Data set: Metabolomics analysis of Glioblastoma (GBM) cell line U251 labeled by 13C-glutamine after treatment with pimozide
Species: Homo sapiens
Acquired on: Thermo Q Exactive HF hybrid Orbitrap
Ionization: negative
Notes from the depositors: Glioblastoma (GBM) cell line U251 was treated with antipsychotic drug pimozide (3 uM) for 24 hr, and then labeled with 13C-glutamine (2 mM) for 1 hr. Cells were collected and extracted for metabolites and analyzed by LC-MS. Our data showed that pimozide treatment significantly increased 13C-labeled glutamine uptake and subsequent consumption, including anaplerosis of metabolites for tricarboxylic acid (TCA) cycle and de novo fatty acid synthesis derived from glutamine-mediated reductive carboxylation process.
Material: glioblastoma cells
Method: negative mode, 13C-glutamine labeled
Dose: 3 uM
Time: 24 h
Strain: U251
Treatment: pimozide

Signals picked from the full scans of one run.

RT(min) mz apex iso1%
4.34 279.038 1.2e6 11
4.35 190.054 6.0e5 -
4.36 173.926 1.9e5 -
4.36 213.880 1.9e5 -
4.37 237.077 2.0e5 16
4.39 194.906 2.6e5 -
4.39 132.900 2.3e5 -
4.40 209.045 2.1e5 13
4.41 135.895 4.8e5 -
4.41 243.062 3.7e5 -
4.41 187.098 1.3e6 10
4.41 118.924 7.5e5 14
4.41 129.019 3.9e5 4
4.41 419.987 1.8e5 30
4.41 136.892 1.5e6 -
4.41 244.137 2.2e5 22
4.42 169.864 2.2e5 -
4.42 289.067 2.0e5 -
4.43 114.934 2.0e5 -
4.44 117.929 4.6e5 -
4.46 100.961 7.1e5 -
4.46 247.001 1.9e5 -
4.46 192.050 1.8e5 -
4.46 154.869 2.0e5 -
4.47 289.979 1.8e5 -
4.48 264.991 3.4e5 -
4.48 228.994 1.3e6 4
4.49 153.869 1.7e6 -
4.49 155.866 1.1e6 -
4.49 142.929 2.1e5 -
4.49 205.840 2.9e5 -
4.49 91.004 7.9e5 -
4.50 157.863 2.1e5 -
4.50 103.015 3.4e5 -
4.50 207.837 2.8e5 -
4.51 101.934 6.7e5 -
4.51 190.072 4.3e5 -
4.51 130.059 1.8e5 -
4.52 206.973 2.3e5 -
4.52 194.103 1.1e6 9
4.52 173.082 5.5e5 8
4.52 98.939 3.2e5 -
4.52 423.161 2.1e5 -
4.53 189.921 2.1e5 -
4.53 101.941 2.0e5 -
4.54 145.924 4.4e5 -
4.60 92.035 2.1e5 -
4.60 233.946 1.9e5 -
4.60 238.129 1.8e5 -
4.60 161.046 1.1e6 -
4.60 188.949 9.6e5 9
4.60 146.983 3.7e5 -
4.60 186.046 3.3e5 -
4.60 221.028 3.1e5 -
4.60 115.021 1.9e5 -
4.60 187.042 1.3e6 8
4.60 241.973 1.0e6 8
4.60 215.886 7.2e5 -
4.60 193.816 5.7e5 -
4.60 245.968 5.5e5 -
4.60 219.033 5.0e5 -
4.60 198.808 2.8e5 -
4.60 231.967 2.6e5 -
4.60 187.097 2.3e5 -
4.60 217.012 1.9e5 -
4.60 804.576 1.8e5 -
4.60 133.051 3.5e5 -
4.61 213.889 1.1e6 -
4.61 127.870 4.4e5 -
4.61 144.960 2.4e5 -
4.61 196.811 2.1e5 -
4.61 155.952 1.0e6 11
4.61 173.963 5.0e5 -
4.62 125.873 6.8e5 -
4.62 215.010 4.3e5 -
4.64 100.926 1.0e6 6
4.65 101.924 2.3e5 -
4.65 97.931 4.5e5 -
4.66 144.067 1.9e5 -
4.66 201.957 4.3e5 15
4.66 145.931 2.4e5 -
4.66 171.947 1.6e6 -
4.67 172.947 1.8e5 -
4.68 176.039 6.3e5 9
4.68 235.926 7.9e5 6
4.68 259.816 6.2e5 -
4.69 101.934 5.7e5 -
4.69 118.924 5.5e5 13
4.69 145.924 3.6e5 -
4.69 98.939 2.6e5 -
4.69 205.840 1.9e5 -
4.70 207.837 1.8e5 -
4.70 249.942 3.5e5 10
4.70 324.861 2.0e5 -
4.70 322.864 2.0e5 -
4.70 286.888 1.9e5 -
4.72 357.061 4.1e5 23
4.72 269.081 2.0e5 -
4.72 278.973 1.8e5 -
4.72 356.999 7.5e5 8
4.72 227.129 2.8e5 -
4.73 154.015 9.1e5 -
4.73 339.008 4.8e5 -
4.73 374.988 4.1e5 -
4.73 391.002 3.4e5 -
4.73 254.049 3.1e5 -
4.73 88.040 2.6e5 -
4.73 300.992 2.5e5 -
4.73 423.009 2.5e5 -
4.73 405.019 2.2e5 -
4.73 236.979 1.9e5 -
4.73 440.996 1.9e5 -
4.73 227.093 1.8e5 -
4.73 173.082 8.7e5 11
4.73 324.992 4.3e5 -
4.73 250.995 4.0e5 -
4.73 373.013 3.7e5 -
4.73 268.985 3.4e5 -
4.73 336.992 3.2e5 -
4.73 355.022 2.1e5 -
4.73 401.007 1.9e5 -
4.73 283.001 1.9e5 -
4.73 342.982 1.8e5 -
4.73 354.981 1.8e5 -
4.73 408.990 1.8e5 -
4.73 105.960 1.0e6 -
4.73 308.998 7.9e5 -
4.73 291.007 7.2e5 -
4.73 112.006 6.1e5 -
4.73 218.988 5.4e5 -
4.73 341.005 5.1e5 -
4.73 307.002 4.2e5 -
4.73 326.988 4.1e5 -
4.73 358.995 3.9e5 -
4.73 323.014 3.5e5 -
4.73 319.002 3.2e5 -
4.73 294.983 3.2e5 -
4.73 368.999 3.1e5 -
4.73 201.077 3.1e5 -
4.73 351.010 3.0e5 -
4.73 274.995 3.0e5 -
4.73 242.989 2.8e5 -
4.73 207.066 2.5e5 -
4.73 389.007 2.3e5 -
4.73 245.002 2.2e5 -
4.73 233.004 2.1e5 -
4.73 298.996 2.1e5 -
4.73 262.993 2.0e5 -
4.73 321.017 2.0e5 -
4.73 421.016 1.8e5 -
4.73 264.993 1.8e5 -
4.73 276.992 8.1e5 -
4.73 244.985 6.7e5 -
4.73 180.990 5.2e5 -
4.73 185.082 3.3e5 -
4.73 192.990 3.2e5 -
4.73 94.995 2.8e5 -
4.73 293.179 2.7e5 -
4.73 286.995 2.5e5 -
4.73 257.005 2.5e5 -
4.73 224.997 2.4e5 -
4.73 289.011 2.2e5 -
4.73 230.987 2.0e5 -
4.73 304.987 2.0e5 -
4.73 212.996 2.0e5 -
4.73 223.000 1.8e5 -
4.73 573.271 1.8e5 -
4.73 265.147 1.3e6 13
4.73 226.995 1.2e6 6
4.73 259.001 9.4e5 -
4.73 325.184 6.6e5 19
4.73 241.010 4.9e5 -
4.73 168.990 4.3e5 -
4.73 311.168 4.3e5 20
4.73 162.999 4.1e5 -
4.73 257.139 4.0e5 14
4.73 115.076 3.5e5 -
4.73 200.998 3.0e5 -
4.73 273.016 2.8e5 -
4.73 142.992 2.2e5 -
4.73 339.200 2.2e5 -
4.73 212.980 2.2e5 -
4.73 137.024 2.0e5 -
4.73 128.997 1.9e5 -
4.73 269.004 1.8e5 -
4.74 194.989 1.2e6 -
4.74 130.993 1.2e6 -
4.74 209.004 6.5e5 -
4.74 217.108 2.2e5 -
4.74 206.989 2.0e5 -
4.74 182.010 2.0e5 -
4.74 171.066 1.3e6 7
4.74 118.993 7.0e5 -
4.74 481.014 2.3e5 -
4.74 127.077 1.9e5 -
4.74 162.982 1.7e6 -
4.74 187.061 2.6e5 -
4.74 254.989 2.2e5 -
4.74 147.066 2.9e5 -
4.74 170.988 2.5e5 -
4.74 431.019 2.3e5 -
4.74 463.025 2.2e5 -
4.74 317.006 1.9e5 -
4.74 203.092 1.9e5 -
4.74 513.020 1.8e5 -
4.75 176.998 1.1e6 6
4.75 183.066 3.4e5 -
4.75 449.007 2.3e5 -
4.75 222.983 3.9e5 -
4.75 399.011 2.4e5 -
4.75 189.077 2.1e5 -
4.75 405.000 1.9e5 -
4.75 203.049 1.8e5 -
4.75 92.996 6.3e5 -
4.75 367.003 2.1e5 -
4.76 173.046 3.2e5 -
4.76 175.061 2.6e5 -
4.76 179.035 2.3e5 -
4.76 381.021 2.0e5 -
4.76 144.992 1.5e6 3
4.76 218.067 4.4e5 -
4.76 152.997 2.2e5 -
4.76 87.045 2.1e5 -
4.76 159.007 1.8e5 -
4.76 100.926 2.5e5 -
4.77 342.087 5.2e5 14
4.77 148.007 3.8e5 -
4.77 226.978 5.6e5 -
4.77 212.911 2.8e5 -
4.78 248.960 2.8e5 -
4.78 259.816 2.5e5 -
4.78 306.026 7.1e5 11
4.78 209.095 4.0e5 -
4.79 352.875 4.1e5 -
4.79 354.872 3.8e5 11
4.79 291.959 3.0e5 14
4.79 114.056 4.6e5 -
4.79 316.898 2.5e5 -
4.79 327.858 1.8e5 -
4.79 364.102 2.7e5 -
4.80 204.993 3.8e5 -
4.80 331.022 2.8e5 -
4.80 277.086 7.3e5 -
4.80 334.023 3.1e5 -
4.80 349.013 2.5e5 -
4.81 133.051 1.2e6 -
4.81 88.040 9.1e5 -
4.81 160.062 4.6e5 -
4.81 273.030 3.9e5 -
4.81 226.994 3.8e5 -
4.81 316.034 3.1e5 -
4.81 621.179 3.0e5 -
4.81 301.026 2.7e5 -
4.81 235.004 2.1e5 -
4.81 348.112 1.9e5 -
4.81 249.018 1.8e5 -
4.81 502.126 1.8e5 -
4.81 146.082 1.5e6 5
4.81 317.022 1.1e6 -
4.81 616.162 1.0e6 -
4.81 303.082 9.8e5 -
4.81 611.145 7.6e5 -
4.81 316.081 4.7e5 -
4.81 337.002 4.4e5 25
4.81 267.009 4.3e5 -
4.81 352.161 4.3e5 -
4.81 346.112 4.0e5 -
4.81 276.061 3.8e5 -
4.81 299.016 3.0e5 -
4.81 287.011 2.4e5 -
4.81 285.000 4.6e5 -
4.81 330.101 3.0e5 -
4.81 198.808 1.9e5 -
4.81 342.968 7.5e5 14
4.81 129.019 6.9e5 -
4.81 382.939 5.0e5 -
4.81 355.001 2.0e5 -
4.81 210.958 1.9e5 -
4.81 302.990 1.9e5 -
4.82 378.945 1.6e6 14
4.82 201.802 8.1e5 -
4.82 363.026 6.3e5 -
4.82 352.998 5.0e5 26
4.82 285.126 4.6e5 -
4.82 135.895 3.8e5 -
4.82 612.148 2.4e5 44
4.82 617.164 2.0e5 -
4.82 136.892 1.0e6 -
4.82 193.815 4.3e5 -
4.83 234.044 4.7e5 9
4.83 98.939 2.6e5 -
4.83 231.044 1.8e5 -
4.84 142.929 1.8e5 -
4.84 189.921 2.0e5 -
4.84 71.014 2.5e5 -
4.84 101.934 5.8e5 -
4.84 568.361 3.2e5 26
4.84 101.941 1.9e5 -
4.85 566.346 2.6e5 30
4.85 116.921 2.8e5 -
4.85 272.980 2.2e5 -
4.86 145.924 3.8e5 -
4.86 161.914 2.7e5 -
4.86 146.966 3.6e5 -
4.86 222.830 3.1e5 -
4.86 224.827 2.9e5 -
4.87 155.866 5.7e5 -
4.87 540.329 5.3e5 30
4.88 137.011 3.3e5 -
4.89 181.051 5.3e5 10
4.89 252.087 1.2e6 13
4.89 216.944 5.9e5 11
4.89 76.039 2.5e5 -
4.90 220.958 4.7e5 -
4.90 73.029 4.3e5 7
4.90 120.029 2.2e5 -
4.90 126.936 9.3e5 -
4.90 128.933 6.1e5 7
4.91 171.947 1.8e5 -
4.91 82.946 2.1e5 -
4.91 145.992 4.0e5 -
4.92 157.931 3.1e5 10
4.92 509.288 4.0e5 28
4.93 126.905 5.0e5 -
4.93 128.010 3.5e5 -
4.94 483.272 2.2e5 -
4.95 317.830 3.6e5 -
4.95 118.924 9.1e5 -
4.95 315.833 4.3e5 -
4.95 261.070 2.8e5 18
4.95 261.812 2.5e5 -
4.96 124.991 2.1e5 -
4.97 162.839 4.4e5 -
4.97 160.842 4.4e5 -
4.97 215.877 2.9e5 -
4.97 177.903 2.4e5 -
4.97 216.087 1.5e6 9
4.97 204.088 1.0e6 9
4.97 213.880 6.1e5 -
4.97 258.818 3.8e5 -
4.97 253.827 3.4e5 -
4.97 144.030 2.8e5 -
4.97 252.064 2.1e5 -
4.97 256.822 4.2e5 -
4.98 203.002 9.4e5 8
4.98 177.040 6.1e5 7
4.98 82.954 6.9e5 -
4.98 84.951 2.7e5 -
5.00 323.884 3.1e5 -
5.00 157.931 3.0e5 12
5.00 285.910 4.5e5 10
5.00 99.045 4.1e5 7
5.00 321.887 3.5e5 -
5.00 175.025 3.3e5 -
5.00 243.968 2.7e5 15
5.00 215.973 2.4e5 16
5.01 260.970 3.4e5 18
5.02 251.059 2.7e5 -
5.03 94.995 2.9e5 -
5.04 132.049 6.2e5 -
5.04 201.039 4.9e5 -
5.04 480.309 3.8e5 26
5.04 131.045 3.5e5 -
5.04 167.837 2.4e5 -
5.04 293.894 1.4e6 -
5.04 295.890 1.4e6 -
5.04 232.977 7.2e5 -
5.04 288.876 4.4e5 -
5.04 297.887 4.4e5 -
5.04 251.951 4.2e5 -
5.04 290.873 3.9e5 -
5.04 353.905 3.2e5 -
5.04 202.997 2.8e5 -
5.04 347.103 2.6e5 -
5.04 185.007 2.5e5 -
5.04 355.901 2.3e5 -
5.04 227.960 2.1e5 22
5.05 478.293 2.2e5 26
5.06 169.834 3.2e5 -
5.08 179.841 2.0e5 -
5.09 153.869 8.5e5 -
5.10 209.041 2.2e5 -
5.10 236.060 5.1e5 -
5.10 282.841 5.0e5 -
5.10 284.837 3.4e5 -
5.11 160.061 1.4e6 6
5.11 299.055 2.9e5 -
5.11 222.830 1.5e6 -
5.11 224.827 1.3e6 -
5.11 150.889 1.9e5 -
5.11 162.914 1.9e5 -
5.12 161.914 1.6e6 -
5.12 241.899 9.0e5 -
5.12 226.824 4.2e5 -
5.12 249.848 3.9e5 -
5.12 205.073 3.6e5 -
5.12 251.845 2.6e5 -
5.12 221.874 2.1e5 -
5.12 216.877 3.3e5 -
5.12 214.880 9.3e5 -
